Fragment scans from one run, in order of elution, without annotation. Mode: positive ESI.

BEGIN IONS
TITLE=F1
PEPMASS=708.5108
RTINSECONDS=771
663.456 100
607.390 78
495.265 73
551.327 71
552.333 71
664.457 55
608.396 49
496.271 32
439.201 21
609.398 16
708.520 10
440.203 8
663.536 8
705.425 7
666.451 7
496.377 6
495.341 6
495.374 6
END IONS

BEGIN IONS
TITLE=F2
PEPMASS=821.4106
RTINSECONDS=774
685.435 100
686.441 78
687.445 30
163.095 21
216.913 16
685.565 15
519.121 14
615.596 14
608.127 14
410.294 13
79.059 13
156.138 13
158.099 13
537.381 12
600.450 11
703.444 11
539.392 11
161.077 10
END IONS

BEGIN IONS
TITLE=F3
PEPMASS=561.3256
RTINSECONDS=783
561.331 100
559.385 90
559.520 41
515.324 37
559.305 23
357.147 22
442.921 21
558.572 21
264.281 20
516.327 20
90.977 19
231.028 19
543.552 17
559.465 17
458.288 15
157.124 15
469.316 14
216.923 14
END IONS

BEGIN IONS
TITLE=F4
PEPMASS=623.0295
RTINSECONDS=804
623.028 100
540.003 78
477.992 28
331.964 28
290.011 22
393.975 18
415.973 18
413.990 17
558.017 15
204.968 14
272.943 14
97.968 13
246.871 13
457.985 12
219.892 12
352.947 12
463.708 12
188.003 12
END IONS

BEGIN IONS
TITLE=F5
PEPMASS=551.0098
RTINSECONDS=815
115.961 100
116.962 28
450.715 19
465.718 18
193.117 17
321.958 17
232.923 16
414.302 16
527.497 16
496.664 15
169.856 15
423.447 14
386.334 14
102.091 14
113.969 14
509.982 14
71.079 14
164.947 14
END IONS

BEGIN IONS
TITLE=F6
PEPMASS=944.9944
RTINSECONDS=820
944.989 100
738.892 48
313.067 46
766.695 46
382.841 46
844.741 43
698.633 43
678.225 42
803.577 39
906.799 38
908.057 38
366.832 37
799.300 37
362.009 37
676.900 37
812.267 37
584.276 36
717.623 36
END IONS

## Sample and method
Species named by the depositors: Homo sapiens
Acquired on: maXis
Preparation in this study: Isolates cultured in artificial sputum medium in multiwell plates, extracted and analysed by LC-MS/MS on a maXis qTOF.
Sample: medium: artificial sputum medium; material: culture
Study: CF Strains ASM Media
Tags: Cystic Fibrosis, isolates, pathogen
